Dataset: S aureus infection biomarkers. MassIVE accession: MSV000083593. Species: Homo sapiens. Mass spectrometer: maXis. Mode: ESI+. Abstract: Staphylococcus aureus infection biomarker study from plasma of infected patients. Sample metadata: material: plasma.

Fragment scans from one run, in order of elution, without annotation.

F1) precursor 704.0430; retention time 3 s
strong (>30%): 644.011
medium (5-30%): 602.015 622.035 644.941 645.017
weak (<5%): 582.017

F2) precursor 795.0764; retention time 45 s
strong (>30%): 644.010
medium (5-30%): 174.048 645.008 677.969

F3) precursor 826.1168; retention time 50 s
strong (>30%): 188.070 622.029
medium (5-30%): 205.099 623.029
weak (<5%): 146.057 189.073 203.054 540.010 644.009

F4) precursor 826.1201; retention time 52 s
strong (>30%): 188.070 622.029
medium (5-30%): 205.096 623.035
weak (<5%): 146.058 189.074 540.006 624.038 644.014

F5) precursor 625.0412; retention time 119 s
strong (>30%): 622.029 623.031
medium (5-30%): 477.989 540.005 541.008 558.016
weak (<5%): 331.954 393.970 413.974 415.970 455.986 475.992

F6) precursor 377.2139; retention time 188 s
strong (>30%): 377.212
medium (5-30%): 188.096 331.210 375.208

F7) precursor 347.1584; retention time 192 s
strong (>30%): 114.038 160.040 187.084 213.997 216.125 227.115 239.084 255.113 256.086 256.110 273.117 274.139 345.185

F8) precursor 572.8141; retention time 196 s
strong (>30%): 569.314 570.318
medium (5-30%): 213.088 570.250
weak (<5%): 129.104 258.105 360.890 372.087 510.237 570.185

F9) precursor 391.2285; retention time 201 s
strong (>30%): 391.229
medium (5-30%): 114.035 149.025 160.042 218.092 304.119 389.218
weak (<5%): 230.089

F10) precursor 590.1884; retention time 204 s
strong (>30%): 352.126 387.163 430.103 468.220
medium (5-30%): 106.065 165.061 199.048 201.063 210.054 216.066 245.086 259.072 270.120 271.069 279.065 284.054 298.075 315.141 326.147 333.091 349.120 353.128 403.128 431.107 436.195 469.226 518.201 546.199

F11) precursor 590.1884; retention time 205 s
strong (>30%): 352.125 430.103 468.222
medium (5-30%): 106.064 160.042 165.063 178.084 199.048 210.054 270.120 271.068 277.096 284.056 298.080 315.141 326.143 333.091 349.112 353.128 387.163 389.107 403.126 431.105 432.104 436.198 469.226 518.201 546.199

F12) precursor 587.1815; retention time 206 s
strong (>30%): 352.124 430.105 468.220
medium (5-30%): 106.064 160.041 178.083 201.062 206.079 213.064 223.107 248.139 259.071 270.117 271.069 279.064 284.066 312.081 315.138 326.147 332.092 333.089 334.092 349.116 350.110 382.145 387.160 403.136 518.202

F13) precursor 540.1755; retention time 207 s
strong (>30%): 106.065 160.041 178.088 201.062 206.081 259.072 333.090
medium (5-30%): 118.068 173.064 200.035 202.071 213.066 215.080 217.037 219.079 232.063 241.059 249.090 255.111 264.098 285.124 287.081 289.095 290.077 305.096 334.087 365.117 376.091

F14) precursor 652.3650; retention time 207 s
strong (>30%): 133.085 177.109
medium (5-30%): 89.060 131.070 134.089 143.116 221.137 244.161 265.166 309.189 459.281 493.207 568.345 635.389 636.385
weak (<5%): 110.071 135.083 159.104 175.093 178.111 197.128 211.145 219.123 223.146 358.213 441.277 564.242 591.361

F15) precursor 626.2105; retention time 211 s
strong (>30%): 623.035 624.037
medium (5-30%): 106.066 160.042 248.138 281.108 333.093 541.010 622.027
weak (<5%): 99.092 107.070 143.085 189.071 201.066 217.058 236.092 259.070 307.095 351.963 393.974 415.973 440.144 456.996 476.994 478.989 539.996 542.009 559.012

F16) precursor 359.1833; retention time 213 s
strong (>30%): 163.025 189.038 207.052 233.069 251.077 277.098 321.119
medium (5-30%): 81.070 89.057 139.054 147.081 155.024 181.038 182.036 191.075 215.092 216.122 218.098 220.965 232.979 241.095 259.152 271.139 280.090 291.216 295.096 299.142

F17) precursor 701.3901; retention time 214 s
strong (>30%): 701.393
medium (5-30%): 644.014
weak (<5%): 84.083 165.066 297.077 298.889 403.120 481.086

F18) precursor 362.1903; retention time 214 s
strong (>30%): 212.075 215.097 215.116 225.103 227.121 239.108 255.116 257.129 271.141 284.116 286.127 299.142 300.147 325.123 339.213

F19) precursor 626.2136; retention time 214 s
strong (>30%): 623.033 624.035
medium (5-30%): 106.065 160.040 393.966 541.008 542.010 559.021 622.037
weak (<5%): 99.092 115.084 201.067 236.095 248.136 248.920 259.072 264.088 281.117 333.088 394.970 395.963 413.977 458.992 476.993 477.990 478.986 540.000 622.934

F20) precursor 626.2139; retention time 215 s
strong (>30%): 623.035 624.034
medium (5-30%): 106.066 333.087 541.008 622.035
weak (<5%): 99.092 115.088 160.044 201.064 217.065 236.090 281.113 287.082 289.946 290.930 331.952 393.973 394.976 416.973 456.991 476.989 477.995 478.992 540.011 542.010 559.020 622.927

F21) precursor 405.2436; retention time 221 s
strong (>30%): 405.244
medium (5-30%): 177.109 189.046 196.086 207.047 251.080 277.094 365.144 403.214
weak (<5%): 89.060 181.036 225.064 233.074 234.067 252.087 253.078 259.082 271.121 321.119 347.134 393.198 403.702

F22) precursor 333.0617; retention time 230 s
strong (>30%): 226.072 241.096
medium (5-30%): 198.080 212.093 213.101 225.067 227.078 227.117 229.095 240.089 242.099 255.112 256.112 283.105
weak (<5%): 185.109 187.085 197.073 199.086 199.118 209.106 210.090 211.079 214.104 230.105 237.100 268.088 284.109 333.059

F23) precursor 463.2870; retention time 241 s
strong (>30%): 203.069 463.290
medium (5-30%): 204.074 288.156
weak (<5%): 112.073 128.066 158.074 160.038 161.065 180.982 203.024 216.971 251.070 285.117 289.158 335.234 461.273

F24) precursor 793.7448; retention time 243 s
strong (>30%): 213.085 284.121 339.202
medium (5-30%): 101.070 169.129 183.149 185.057 185.093 197.124 211.144 214.089 230.114 231.059 256.131 285.126 298.174 328.109 340.204 399.150 443.146 494.259 514.177 515.186 611.227 622.326 763.934 764.425 764.939

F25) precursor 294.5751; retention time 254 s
strong (>30%): 143.079 199.038 217.047
medium (5-30%): 114.036 115.048 130.066 131.042 144.084 146.058 181.028 190.017 200.039 207.065 208.023 212.000 218.057 226.042 230.018 235.058 240.070 246.047
weak (<5%): 89.025 118.062 142.032 178.080 213.065 219.043 219.075

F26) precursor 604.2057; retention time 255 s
strong (>30%): 373.145 526.229 527.226
medium (5-30%): 197.090 223.066 326.145 328.129 329.125 352.125 356.131 374.150 445.171 446.167 494.202 528.228 560.213 604.207
weak (<5%): 110.070 160.045 173.072 245.088 255.114 271.067 334.111 338.059 358.079 358.121 495.216

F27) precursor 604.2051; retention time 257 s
strong (>30%): 373.148 526.227
medium (5-30%): 165.061 197.089 223.069 326.151 328.129 352.126 360.141 445.167 446.168 494.203 527.227 560.214 604.205
weak (<5%): 227.079 299.142 334.113 355.147 357.131 386.119 402.098 408.122 424.061 472.175 495.205 496.209 526.131

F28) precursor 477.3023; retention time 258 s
strong (>30%): 477.301
medium (5-30%): 169.055 191.115 215.068 285.185 300.163 475.279
weak (<5%): 277.133 331.231

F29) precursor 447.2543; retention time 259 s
strong (>30%): 447.258
medium (5-30%): 121.099 141.058 157.097 173.138 179.112 217.082 221.048 239.062 243.048 319.024 329.190 330.199 387.233 388.245

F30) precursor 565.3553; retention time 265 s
strong (>30%): 565.358
medium (5-30%): 160.041 195.064 201.062 223.110 299.129 333.090 412.091

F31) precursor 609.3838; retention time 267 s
strong (>30%): 180.101
medium (5-30%): 181.105 303.169 304.172 357.174 358.184 609.383
weak (<5%): 124.065 182.082 213.963 287.136 301.146 486.257 607.356

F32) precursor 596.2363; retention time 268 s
strong (>30%): 106.064 201.083 215.101 259.071 333.090
medium (5-30%): 130.047 158.079 159.076 160.042 161.047 173.075 175.107 178.082 189.121 192.101 201.067 206.080 217.062 218.088 220.092 223.101 233.092 237.125 305.094 306.142 333.127 334.096 382.141

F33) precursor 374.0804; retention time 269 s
strong (>30%): 114.036 159.055 160.045
medium (5-30%): 104.048 116.049 117.053 151.075 181.065 187.054 197.037 200.037 215.043 247.933 331.211 332.938 353.944
weak (<5%): 91.050 94.997 171.043 188.070 258.062

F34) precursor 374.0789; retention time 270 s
strong (>30%): 104.048 114.035 159.055 160.042
medium (5-30%): 132.041 161.044 169.045 171.006 215.046 243.044
weak (<5%): 100.968 115.960 123.114 287.133 289.992

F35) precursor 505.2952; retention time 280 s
strong (>30%): 505.297
medium (5-30%): 113.962 179.126 194.183 211.926 329.061 387.240 445.281 446.282 447.283

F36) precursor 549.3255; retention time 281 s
strong (>30%): 549.326
medium (5-30%): 132.041 143.083 160.043 190.954 218.026 232.975 333.086 395.174 489.305 494.009

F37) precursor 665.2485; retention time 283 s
strong (>30%): 188.071 205.098 233.089 315.098 315.133 316.135
medium (5-30%): 125.992 147.102 172.076 187.087 206.096 229.097 232.084 238.072 291.098 297.121 316.104 333.105 341.113 425.136 443.142 445.144 468.190 501.221 511.201 512.197 528.202 622.023

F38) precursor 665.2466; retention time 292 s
strong (>30%): 188.070 233.091 315.098 315.130 425.133 443.144 506.279 511.194 529.206
medium (5-30%): 172.070 189.071 205.096 215.081 232.087 269.090 287.137 291.098 316.099 316.135 333.110 444.146 467.209 483.201 488.271 493.184 528.195 587.214 622.028

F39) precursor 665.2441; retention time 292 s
strong (>30%): 188.071 205.095 233.089 315.098 315.132
medium (5-30%): 101.023 162.054 172.076 190.086 229.094 231.082 232.079 269.092 291.095 299.131 316.100 316.134 333.110 425.140 443.144 467.205 488.265 506.281 511.192 528.197 529.200 587.212 622.033

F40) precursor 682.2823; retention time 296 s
strong (>30%): 299.137 429.161
medium (5-30%): 121.082 163.087 187.081 199.085 227.073 233.090 267.110 285.126 296.115 300.140 301.153 315.095 315.133 334.126 365.143 369.141 409.157 411.156 412.172 430.169 431.176 511.212 547.224 563.606 622.018
weak (<5%): 192.096

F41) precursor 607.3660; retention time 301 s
strong (>30%): 607.365
medium (5-30%): 120.082 151.003 170.058 217.010 299.131 383.039 480.245 547.348 550.211 587.235

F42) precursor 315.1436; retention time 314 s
strong (>30%): 225.101 299.138
medium (5-30%): 135.088 149.066 159.096 162.088 163.086 187.085 188.092 189.100 191.080 196.106 197.107 201.096 211.085 211.120 212.130 226.106 227.117 229.098 239.117 240.122 243.113 254.120 257.098 271.141 284.112 300.145

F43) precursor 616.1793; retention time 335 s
strong (>30%): 557.164 616.178
medium (5-30%): 540.004 558.170 559.168 614.180
weak (<5%): 101.063 130.064 169.019 299.140 498.128 498.160 555.160 556.180 558.009 600.186

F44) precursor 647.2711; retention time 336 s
strong (>30%): 299.138
medium (5-30%): 190.083 300.142 327.132 441.164 443.178 647.273
weak (<5%): 162.090 172.075 189.101 205.095 207.108 233.093 255.111 269.128 301.118 317.111 326.121 328.134 331.131 349.135 413.176 442.171

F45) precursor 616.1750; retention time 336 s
strong (>30%): 557.165 616.180
medium (5-30%): 558.163 614.183
weak (<5%): 84.083 270.968 432.245 477.982 498.162 555.179 557.073 559.166

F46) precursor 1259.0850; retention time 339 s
strong (>30%): 416.213
medium (5-30%): 120.080 129.104 136.074 147.077 159.073 169.096 216.097 230.119 231.101 248.123 270.147 287.139 288.150 311.165 379.164 383.196 398.206 417.216 418.218 439.201 440.212 544.275 702.353
weak (<5%): 376.187 399.196 545.281 815.413

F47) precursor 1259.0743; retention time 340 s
strong (>30%): 248.124 416.213
medium (5-30%): 101.071 120.080 129.101 130.049 136.073 147.076 169.098 230.117 270.143 274.091 287.133 288.149 311.169 398.171 398.203 417.217 422.208 440.210 544.271 702.346
weak (<5%): 216.102 526.238 529.266 703.344 815.410 944.463

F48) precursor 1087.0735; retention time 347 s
strong (>30%): 120.080 136.074 270.142 288.154 416.217
medium (5-30%): 129.100 141.101 169.096 191.099 201.123 223.104 225.118 230.115 234.123 248.122 269.133 276.136 287.126 339.171 361.160 365.178 375.206 376.193 440.217 522.220 574.272 687.370 693.299

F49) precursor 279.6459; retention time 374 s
strong (>30%): 124.999 184.072 190.962 216.976
medium (5-30%): 86.096 98.984 104.104 110.975 112.989 118.920 136.931 146.995 149.013 154.941 162.946 165.009 166.061 172.950 180.958 181.023 192.956 198.965 210.971 213.975 228.980 240.100 257.107
weak (<5%): 185.076

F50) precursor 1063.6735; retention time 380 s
strong (>30%): 184.072 520.340 544.340
medium (5-30%): 104.106 502.329 521.343 545.343 1063.674
weak (<5%): 185.076 483.249 522.346 526.329 542.322 546.347

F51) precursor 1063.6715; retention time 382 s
strong (>30%): 184.072 520.339 544.339
medium (5-30%): 104.106 483.248 521.342 542.321 543.325 545.343 1063.672
weak (<5%): 185.075 502.330 522.346 526.329 546.345
